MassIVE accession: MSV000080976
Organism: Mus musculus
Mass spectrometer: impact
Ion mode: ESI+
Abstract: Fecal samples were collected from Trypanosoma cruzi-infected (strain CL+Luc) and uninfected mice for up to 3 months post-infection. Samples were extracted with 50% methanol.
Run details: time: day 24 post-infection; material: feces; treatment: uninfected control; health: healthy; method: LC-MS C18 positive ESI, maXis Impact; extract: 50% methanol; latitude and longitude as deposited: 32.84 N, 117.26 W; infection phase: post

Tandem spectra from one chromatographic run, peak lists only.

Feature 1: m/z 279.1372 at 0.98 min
70.0715 46
84.0855 19
86.1033 17
107.0544 16
120.0849 100
151.1263 51
162.0581 22
206.1190 24
219.1877 16
235.1837 99

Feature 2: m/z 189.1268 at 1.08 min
86.1015 100
87.1060 5
117.0648 5
132.1061 23
134.0628 4
143.0778 4
144.0822 5
170.0283 7
176.9849 4

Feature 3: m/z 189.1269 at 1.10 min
84.0858 14
86.1019 100
87.1057 9
118.0715 5
118.9500 5
130.0899 6
132.1063 17
133.1114 4
170.0309 7

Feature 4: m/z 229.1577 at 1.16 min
70.0713 100
84.0862 25
86.1024 29
110.0759 14
120.0865 13
128.0536 12
146.0630 36
192.0535 11
202.0203 13
220.0299 13

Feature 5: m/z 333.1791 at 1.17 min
86.1015 32
115.0546 19
146.0644 42
183.0491 30
187.1107 17
192.0514 41
204.0004 64
212.0943 17
222.0106 100
240.0204 26

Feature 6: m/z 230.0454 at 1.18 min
70.0711 100
74.0654 21
84.0861 15
86.1020 27
110.0756 13
128.0535 14
146.0646 40
203.0233 11
220.0310 16
221.0360 10

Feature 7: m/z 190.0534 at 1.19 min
86.1024 37
91.0584 16
116.0551 12
117.0639 11
118.0688 15
128.0535 94
129.0496 10
134.9459 9
146.0640 100
188.0422 10

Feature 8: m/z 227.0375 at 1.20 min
70.0714 15
117.0623 12
128.0534 42
145.0551 13
146.0640 100
183.0486 22
184.0113 13
192.0529 31
202.0208 29
220.0312 38

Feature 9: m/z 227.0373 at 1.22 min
70.0715 12
128.0537 41
145.0557 12
146.0641 100
147.0673 10
183.0479 21
184.0115 13
192.0526 32
202.0203 27
220.0317 40

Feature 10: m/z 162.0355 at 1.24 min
89.0427 43
107.0527 10
116.0536 66
117.0613 100
128.0534 47
129.0502 15
133.0557 10
144.0494 25
145.0557 54
146.0632 37

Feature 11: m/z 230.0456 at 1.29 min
70.0712 37
84.0864 26
86.1016 19
128.0540 48
129.0555 20
145.0552 21
146.0640 100
147.0670 23
220.0328 26
221.0383 29

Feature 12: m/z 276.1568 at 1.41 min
84.0869 7
86.1022 9
132.1053 13
143.1223 7
198.9339 12
216.9455 15
234.9551 100
235.9504 7
236.0136 9
252.9645 21

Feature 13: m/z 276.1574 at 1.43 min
84.0863 8
86.1009 18
132.1048 17
143.1219 15
198.9347 13
216.9444 18
234.9551 100
235.9540 11
236.0196 9
252.9653 20

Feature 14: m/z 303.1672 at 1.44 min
86.1020 26
107.0652 20
110.0279 14
185.0857 47
186.0927 100
204.0358 13
221.0622 44
223.0603 17
233.9869 12
263.9087 19

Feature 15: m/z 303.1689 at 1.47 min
84.0868 16
86.1024 20
110.0285 20
132.1073 21
185.0869 28
186.0942 100
221.0632 40
223.0606 18
223.1114 16
263.9088 38

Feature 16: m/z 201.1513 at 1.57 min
86.1024 36
110.0756 16
138.9680 13
140.9641 25
156.9808 12
158.9736 30
174.9890 37
175.1206 15
176.9843 100
194.9947 16

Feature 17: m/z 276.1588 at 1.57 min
86.1009 12
132.1066 12
136.0783 7
143.1218 6
198.9358 9
216.9435 21
234.9544 100
235.9532 6
236.9549 8
252.9646 23

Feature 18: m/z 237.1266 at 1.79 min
84.0875 17
107.0534 33
120.0861 100
146.0651 10
149.0665 9
166.0894 12
169.9362 9
198.9352 12
216.9458 19
234.9543 93

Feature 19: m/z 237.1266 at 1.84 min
107.0539 15
120.0848 48
121.0892 9
132.0851 9
169.9343 10
198.9349 21
203.9407 11
213.9268 8
216.9431 17
234.9538 100

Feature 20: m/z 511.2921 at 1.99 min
155.1227 19
214.1950 12
229.2044 11
238.1572 12
251.0727 22
265.0885 50
266.0957 12
493.2817 100
494.2858 33
511.2908 29

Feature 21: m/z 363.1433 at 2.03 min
86.0405 12
86.1025 16
110.0764 9
122.0782 6
146.0605 6
260.1045 40
278.1154 39
304.0950 100
305.0969 16
337.2090 8

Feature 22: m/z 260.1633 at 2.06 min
84.0494 57
86.1017 100
132.1060 71
143.1228 59
189.1275 23
231.0228 17
234.9546 77
236.9533 15
248.9443 20
252.9620 26

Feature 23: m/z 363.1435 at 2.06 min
86.0405 20
110.0753 8
111.0618 5
232.1113 7
260.1079 43
261.1095 5
278.1159 37
279.1179 5
304.0951 100
305.0988 15

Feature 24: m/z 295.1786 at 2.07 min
70.0708 16
84.0867 19
107.0535 100
112.0900 15
113.0744 19
121.0333 19
206.1200 52
218.1206 31
277.1682 27
295.1796 43

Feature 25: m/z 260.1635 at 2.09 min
84.0495 37
86.1014 86
132.1058 83
143.1217 50
175.1230 15
189.1266 23
198.9322 22
216.9466 28
234.9545 100
252.9603 24

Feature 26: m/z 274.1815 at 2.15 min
72.0861 6
110.0760 9
116.0755 9
121.0694 6
129.1081 8
132.1077 6
198.9360 14
216.9445 23
234.9553 100
252.9655 24

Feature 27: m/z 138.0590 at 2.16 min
78.0401 47
79.0471 26
93.0627 3
96.0505 24
108.0500 7
111.0345 3
124.0442 19
138.0590 100

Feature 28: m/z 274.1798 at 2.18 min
84.0861 8
86.1016 10
110.0776 7
115.0908 9
121.0702 7
132.1067 10
198.9346 22
216.9464 33
234.9549 100
252.9651 21

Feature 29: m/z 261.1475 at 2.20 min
84.0497 100
86.1014 78
120.0854 12
130.0538 29
132.1068 24
142.0543 38
169.0898 9
198.1163 29
234.9537 17
244.1216 10

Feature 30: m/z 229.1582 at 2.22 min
70.0714 34
86.1017 69
116.0752 100
117.0787 5
158.0884 6

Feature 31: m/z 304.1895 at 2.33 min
74.0661 36
86.1024 45
100.0810 49
102.0974 15
110.0665 17
132.1061 50
145.1014 100
233.1525 22
239.0268 27
257.0391 16

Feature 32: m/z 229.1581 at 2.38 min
70.0712 39
72.0866 38
84.0866 5
86.1020 71
116.0754 100
117.0780 4
132.1067 6

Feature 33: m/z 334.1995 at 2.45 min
74.0656 16
86.1019 18
102.0593 27
112.0807 16
130.0905 100
132.1055 22
157.1010 13
173.0963 26
175.1115 34
233.1509 16

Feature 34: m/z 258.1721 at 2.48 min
84.0501 52
86.1021 72
110.0756 23
138.0958 56
155.1233 24
158.0970 38
175.1236 67
182.1333 42
183.1166 100
234.9544 32

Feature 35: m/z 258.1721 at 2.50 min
72.0871 32
84.0497 59
86.1015 71
116.0752 36
138.0950 68
155.1219 30
158.0968 50
175.1227 69
182.1323 44
183.1165 100

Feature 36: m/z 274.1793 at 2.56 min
86.1013 46
110.0750 30
120.0857 33
129.1073 32
130.0901 32
132.0847 30
170.0631 31
173.1312 49
234.9547 100
252.9639 38

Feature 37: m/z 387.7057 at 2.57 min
86.1018 39
102.0600 34
110.0764 35
129.1065 26
130.0903 30
147.1173 42
159.0794 37
239.1060 26
244.1690 100
331.2007 31

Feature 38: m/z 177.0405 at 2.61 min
103.0581 15
104.0551 76
105.0616 40
107.0414 43
132.0477 26
133.0561 100
134.0610 16
135.0359 25
160.0435 60
161.0509 81

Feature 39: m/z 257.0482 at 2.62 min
132.0492 19
133.0553 26
160.0433 44
161.0510 59
176.0742 22
178.0529 41
188.0376 100
219.9955 46
238.0052 65
252.0214 23

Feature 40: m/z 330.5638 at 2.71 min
162.0591 100
163.0622 9
202.0216 9
210.0474 8
220.0318 10
238.0425 14
246.0112 7
256.0523 12
264.0211 18
282.0313 34

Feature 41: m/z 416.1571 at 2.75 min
70.0711 11
86.1019 9
110.0666 12
127.0436 15
162.0590 100
163.0616 8
190.0542 22
208.0640 34
229.1587 14
414.2260 6

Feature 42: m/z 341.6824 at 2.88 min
86.1019 27
110.0758 100
136.0790 8
162.0593 33
178.0539 58
221.1073 7
252.1121 7
253.0961 8
306.1237 12
324.1315 17

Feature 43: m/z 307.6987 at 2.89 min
86.1022 95
110.0754 77
137.1106 30
170.0999 44
175.1232 64
205.1735 26
220.1833 34
221.1671 53
264.2106 100
272.1748 36

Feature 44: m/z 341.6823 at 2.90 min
86.1016 24
110.0759 100
162.0594 9
178.0538 27
207.0911 8
221.1075 8
252.1120 8
253.0962 7
306.1242 13
324.1335 20

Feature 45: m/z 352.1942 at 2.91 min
84.0870 20
86.1022 100
110.0761 26
129.1065 42
136.0795 58
143.1217 36
165.0589 33
182.0859 40
187.1479 24
201.1258 29

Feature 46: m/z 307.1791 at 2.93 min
70.0712 100
82.0703 12
86.1015 19
110.0761 22
112.0917 82
128.0748 39
137.0636 38
170.1005 18
203.0383 10
307.1786 15

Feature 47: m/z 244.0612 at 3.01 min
84.0863 9
86.1018 100
107.0544 12
110.0758 21
120.0847 19
130.0934 8
162.0590 8
172.0417 11
238.0401 9
244.0611 11

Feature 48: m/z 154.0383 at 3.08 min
102.0521 12
104.0546 12
105.0494 12
128.0546 71
129.0614 100
130.0683 40
132.0485 64
133.0560 20
144.0467 12
146.0645 72

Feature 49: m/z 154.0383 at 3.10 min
89.0461 5
102.0507 12
104.0536 8
128.0537 59
129.0606 100
130.0692 26
132.0490 30
144.0500 7
146.0639 39
147.0673 6

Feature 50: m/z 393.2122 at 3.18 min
72.0867 5
86.1011 14
110.0761 5
120.0854 13
129.1075 4
130.0903 4
136.0802 10
159.0961 5
185.1687 9
393.2115 100

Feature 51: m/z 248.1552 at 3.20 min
84.0860 14
107.0537 13
112.1165 22
113.0755 12
120.0614 10
131.0535 13
155.1220 62
210.0705 16
225.0941 100
226.0974 15

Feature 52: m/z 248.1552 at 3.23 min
84.0860 13
91.0594 10
107.0537 11
112.1166 24
113.0756 13
131.0538 10
155.1221 59
210.0710 16
225.0943 100
226.0973 13

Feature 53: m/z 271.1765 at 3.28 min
84.0865 19
107.0539 100
112.1169 38
135.0483 17
150.0717 50
155.1223 50
163.0797 21
165.0956 21
191.0744 38
206.1214 13

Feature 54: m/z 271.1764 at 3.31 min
84.0865 16
107.0539 100
112.1169 37
113.0755 12
135.0484 16
150.0718 50
155.1223 50
163.0794 18
165.0955 21
191.0740 39

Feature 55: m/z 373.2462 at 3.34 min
86.1015 100
120.0852 20
131.1221 22
132.1060 32
196.1478 50
197.1327 73
214.1576 21
215.1434 32
242.1529 56
243.1381 31

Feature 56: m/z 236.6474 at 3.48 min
107.0545 59
122.0406 10
137.0643 100
138.0670 7
147.0956 13
161.1123 6
173.0759 9
191.0856 18
206.1200 12
217.1004 9

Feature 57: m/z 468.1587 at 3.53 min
107.0536 9
137.0639 15
206.1208 100
236.1310 42
250.1467 16
277.1933 8
307.2058 9
324.2309 8
455.2557 46
468.1588 93

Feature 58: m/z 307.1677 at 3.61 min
122.0635 4
124.0795 7
126.0966 5
136.0800 69
137.0821 6
138.0954 51
152.0751 13
164.0744 100
165.0772 7
182.0857 5

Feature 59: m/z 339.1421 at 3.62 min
86.1013 61
110.0764 23
116.0754 36
120.0849 100
121.0891 24
136.0791 24
143.1219 42
172.0315 30
245.1086 50
254.1143 34

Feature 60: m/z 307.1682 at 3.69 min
110.0757 6
122.0652 4
124.0802 8
126.0948 5
136.0798 76
137.0834 5
138.0955 54
152.0743 12
164.0748 100
165.0779 8

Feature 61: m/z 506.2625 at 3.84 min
120.0846 37
148.0078 100
159.0956 24
229.1586 27
246.1248 31
319.1552 25
416.2665 29
444.1691 28
503.2423 33
504.2808 43

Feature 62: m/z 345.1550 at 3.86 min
120.0871 10
146.0648 15
159.0958 10
273.1327 100
274.1411 11
284.0948 10
287.1462 11
299.1071 9
327.1012 9
345.1551 88

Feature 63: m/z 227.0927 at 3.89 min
107.0538 88
122.0403 20
137.0637 100
160.9956 25
167.0661 25
179.0056 50
187.0785 26
197.0163 49
211.0780 23
215.0269 22

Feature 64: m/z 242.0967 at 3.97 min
122.0405 19
137.0640 100
138.0675 9
150.0711 9
160.9950 26
179.0050 37
197.0150 38
211.0789 9
215.0254 21
229.0888 11

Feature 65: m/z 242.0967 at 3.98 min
94.0458 7
122.0409 15
137.0636 100
138.0670 10
160.9945 25
179.0051 33
197.0149 39
211.0769 8
215.0263 19
229.0898 13

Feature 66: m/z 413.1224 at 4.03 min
72.0876 29
120.0855 31
137.0642 50
218.0586 58
220.1379 48
237.1644 39
250.1476 49
267.1766 23
411.2394 89
413.1227 100

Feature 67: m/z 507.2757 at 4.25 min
116.0741 29
120.0847 36
126.0255 40
169.1382 28
213.1639 64
214.1661 49
264.1475 26
382.2632 49
435.2543 28
507.2758 100

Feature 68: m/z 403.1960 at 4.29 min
120.0850 8
273.1683 10
331.1748 98
332.1773 17
345.1902 15
403.1959 100

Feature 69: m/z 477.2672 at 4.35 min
271.1231 5
333.1772 5
351.1858 15
352.1907 4
369.1969 11
405.2479 75
406.2523 17
433.1617 4
451.1691 6
477.2690 100

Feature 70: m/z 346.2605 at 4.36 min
107.0894 14
109.1051 20
120.0844 13
125.1005 15
147.1214 12
155.1102 19
157.1058 13
272.2123 15
273.1698 100
274.1733 25

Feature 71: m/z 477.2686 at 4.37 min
247.0876 3
333.1766 4
351.1877 12
352.1941 5
369.1955 8
405.1864 3
405.2475 83
406.2515 20
477.2681 100

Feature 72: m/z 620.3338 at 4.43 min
206.1211 100
277.1943 74
278.1976 17
454.2723 72
455.2701 29
472.2826 66
473.2868 21
484.2504 16
520.2713 17
620.3337 24

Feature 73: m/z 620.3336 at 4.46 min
148.0081 32
206.1211 100
277.1938 74
454.2710 77
455.2686 29
472.2827 66
484.2488 32
502.2609 33
520.2704 44
620.3355 28

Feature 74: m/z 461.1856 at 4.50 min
130.0547 10
137.0638 16
323.0959 8
364.1434 14
372.1564 13
373.1420 12
384.1574 9
393.1617 12
459.2848 8
461.1859 100

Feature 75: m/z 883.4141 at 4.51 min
315.1371 14
323.0944 74
324.0985 16
422.1624 14
439.1883 51
440.1918 14
493.1990 9
589.2553 21
617.2509 100
618.2540 42

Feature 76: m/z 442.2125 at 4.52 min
137.0645 100
145.0329 18
177.0573 45
201.0600 20
250.1485 43
267.1754 26
323.0940 44
324.0998 15
375.2381 54
439.1912 20

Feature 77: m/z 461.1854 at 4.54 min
120.0868 23
130.0544 36
136.0666 18
137.0648 27
148.0648 34
152.0602 29
309.1197 17
373.1549 17
459.2470 31
461.1863 100

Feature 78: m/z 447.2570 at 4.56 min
110.0765 5
351.1871 5
375.2374 100
376.2400 21
447.2589 88

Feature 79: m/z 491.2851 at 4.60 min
120.0853 5
209.1368 5
233.1678 8
351.1862 14
367.1786 4
369.1955 11
387.2058 4
419.2637 69
420.2668 18
491.2843 100

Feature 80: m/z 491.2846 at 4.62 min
86.1017 3
120.0853 4
233.1687 7
351.1873 8
369.1984 9
419.2631 76
420.2663 18
491.2846 100

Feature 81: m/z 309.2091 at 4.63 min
107.0538 10
123.0485 8
133.1052 6
144.0850 100
145.0897 8
155.0697 5
156.0156 5
156.0813 13
181.9838 6
199.9924 5

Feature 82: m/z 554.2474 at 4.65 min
137.0630 3
148.0080 28
288.1958 5
373.2027 8
396.1839 6
498.2137 10
536.2369 9
551.3674 6
552.2311 4
554.2473 100

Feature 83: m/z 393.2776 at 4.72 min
107.0893 76
121.1053 86
147.0847 71
173.1021 74
201.0944 78
243.1777 80
328.2307 95
357.2557 79
375.2692 100
377.2344 80

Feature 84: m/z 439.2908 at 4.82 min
85.0327 44
103.0801 19
123.0479 100
131.0748 95
137.0644 27
163.0798 13
249.1886 20
277.1838 59
379.2156 13
439.2863 24

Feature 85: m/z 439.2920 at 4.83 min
85.0339 18
103.0801 24
123.0484 47
131.0747 100
137.0628 54
163.0809 9
277.1819 37
308.0704 17
379.2142 9
439.2893 9

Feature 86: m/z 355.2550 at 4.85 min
105.0736 39
107.0905 34
119.0900 33
133.1047 40
145.1054 52
147.1192 46
159.1212 49
185.1369 38
213.1670 42
353.2326 100

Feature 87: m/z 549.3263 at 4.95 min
455.3166 3
477.3051 36
478.3092 10
546.3087 2
546.3533 2
547.3609 17
549.3261 100

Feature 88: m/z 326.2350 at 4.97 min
86.1014 100
93.0747 37
107.0904 43
132.1061 84
133.1059 91
135.1215 49
149.1358 51
159.1216 35
177.1319 37
324.2342 71

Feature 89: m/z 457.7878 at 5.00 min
133.1047 7
149.1010 12
159.1212 10
351.1841 10
355.2635 11
387.2339 8
389.2523 100
390.2564 11
431.2635 11
447.2436 9

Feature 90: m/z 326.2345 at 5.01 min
86.1017 53
93.0744 26
107.0895 19
132.1054 37
133.1049 35
135.1209 24
149.1366 21
159.1202 19
177.1318 16
324.2349 100

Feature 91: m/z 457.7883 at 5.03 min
147.1200 10
149.1003 13
159.1202 12
351.1884 10
355.2641 12
369.1971 8
387.2382 9
389.2532 100
447.2431 9
455.2634 17

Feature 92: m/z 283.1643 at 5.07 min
159.1205 20
161.1368 14
187.1101 18
196.1145 13
197.1139 14
200.1174 20
206.1179 42
215.1229 86
224.1279 100
233.1323 33

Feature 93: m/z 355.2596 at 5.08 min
143.0896 76
145.1054 100
157.1051 69
159.1197 60
171.1209 46
185.1368 52
235.1526 46
245.1567 51
271.1732 54
353.2369 70

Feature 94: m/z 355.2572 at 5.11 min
143.0895 77
145.1051 87
147.1220 45
157.1058 71
159.1216 76
183.1202 46
185.1367 66
199.1512 46
324.2935 51
353.2318 100

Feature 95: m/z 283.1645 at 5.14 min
95.0898 18
105.0741 16
159.1205 17
187.1092 17
196.0988 17
200.1176 16
206.1180 47
215.1229 81
224.1282 100
233.1332 29

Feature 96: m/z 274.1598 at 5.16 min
95.0902 29
105.0743 23
119.0897 22
159.1207 24
196.0958 32
197.1109 21
200.1172 21
206.1176 37
215.1237 81
224.1279 100

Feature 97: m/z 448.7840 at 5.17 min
147.1213 6
159.1210 10
161.1372 7
355.2646 24
356.2675 9
411.2232 10
429.2335 35
430.2357 9
446.2768 8
447.2439 100

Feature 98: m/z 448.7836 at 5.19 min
147.1210 7
159.1212 14
355.2661 30
356.2700 8
373.2759 7
411.2216 9
429.2329 31
430.2368 10
446.2811 6
447.2433 100

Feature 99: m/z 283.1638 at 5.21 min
95.0901 16
119.0898 13
159.1203 19
190.0990 15
196.0987 16
200.1176 15
206.1178 42
215.1232 84
224.1281 100
233.1338 30

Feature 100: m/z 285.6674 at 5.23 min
95.0904 13
105.0753 14
159.1205 19
196.0997 13
197.1131 13
200.1172 13
206.1171 44
215.1230 84
224.1284 100
233.1327 40

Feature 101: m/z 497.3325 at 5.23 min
126.0258 15
131.0749 51
149.1006 100
159.1210 20
189.1308 42
333.1518 26
335.1523 17
351.1653 18
466.2583 14
495.2909 18

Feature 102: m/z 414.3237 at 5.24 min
85.0336 57
95.0907 12
144.1057 13
147.1234 13
247.0887 9
351.1857 10
353.2041 10
369.1940 16
387.2087 22
414.3238 100

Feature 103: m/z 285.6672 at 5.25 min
105.0749 14
159.1204 16
187.1083 11
196.1003 13
197.1123 14
200.1185 11
206.1183 39
215.1235 77
224.1285 100
233.1332 34

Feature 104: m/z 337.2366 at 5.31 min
123.0477 10
128.9904 7
147.1203 4
149.0631 6
163.0787 9
203.0639 4
317.1810 36
333.1711 5
335.1920 100
337.2416 17

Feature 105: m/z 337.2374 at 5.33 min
109.1047 5
119.0894 7
128.9909 8
131.0910 5
147.0007 5
149.0634 5
208.0652 4
317.1792 24
335.1917 100
337.2383 9

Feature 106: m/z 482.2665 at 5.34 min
176.1103 6
289.1948 5
317.1812 25
318.1851 4
335.1916 100
336.1958 18
353.2018 61
354.2063 9

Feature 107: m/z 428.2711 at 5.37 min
145.1056 8
147.1217 12
159.1200 11
161.1369 13
213.1678 9
247.1728 14
355.2667 100
356.2690 27
373.2760 31
411.2231 21

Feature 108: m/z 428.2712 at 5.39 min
85.0340 8
147.1216 10
159.1207 9
161.1367 8
213.1671 8
247.1730 9
355.2659 100
356.2699 24
373.2763 20
411.2232 19

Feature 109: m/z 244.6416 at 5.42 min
81.0760 24
97.9720 24
105.0752 44
107.0898 38
169.0745 33
170.0823 44
203.0627 23
206.1193 30
215.1236 29
224.1285 100

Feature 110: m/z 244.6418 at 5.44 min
91.0597 36
97.9730 43
105.0753 72
107.0907 51
131.0901 31
170.0821 70
206.1178 39
215.1240 33
224.1290 100
233.1331 32

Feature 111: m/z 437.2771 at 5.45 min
149.1008 7
204.1779 6
267.2082 9
276.1998 7
317.1814 26
333.1779 5
335.1927 100
336.1935 15
353.2028 63
355.2665 7

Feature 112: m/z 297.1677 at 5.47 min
123.0489 100
124.0516 9
134.0641 7
153.0710 7
154.0808 17
163.0791 7
174.0947 26
191.0621 8
203.1169 21
249.1075 6

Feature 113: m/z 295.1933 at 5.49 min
107.0897 5
123.0484 100
137.0641 7
149.0633 6
154.0782 7
163.0796 7
174.0950 10
203.1156 9
224.1292 11
277.1830 5

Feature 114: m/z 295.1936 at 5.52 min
93.0754 6
95.0902 8
123.0486 100
124.0515 7
137.0637 9
154.0787 11
163.0793 6
174.0948 20
203.1155 16
224.1299 8

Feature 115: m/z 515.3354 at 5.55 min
413.2363 16
431.2500 24
432.2528 7
447.2947 10
449.2590 39
450.2612 10
467.2690 33
468.2730 7
513.3183 15
515.3356 100

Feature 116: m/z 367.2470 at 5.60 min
85.0332 7
105.0752 7
107.0905 6
135.1207 7
161.1338 7
225.0853 6
334.3153 7
365.2355 15
365.2662 33
367.2473 100

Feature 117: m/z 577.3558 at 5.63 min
123.0482 2
333.2459 4
494.3506 12
495.3527 6
503.3213 10
504.3194 2
505.3352 40
506.3407 11
575.3409 25
577.3566 100

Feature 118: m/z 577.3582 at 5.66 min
333.2463 2
494.3511 5
495.3534 3
503.3208 5
505.3358 38
506.3391 11
507.3433 3
575.3403 14
577.3575 100
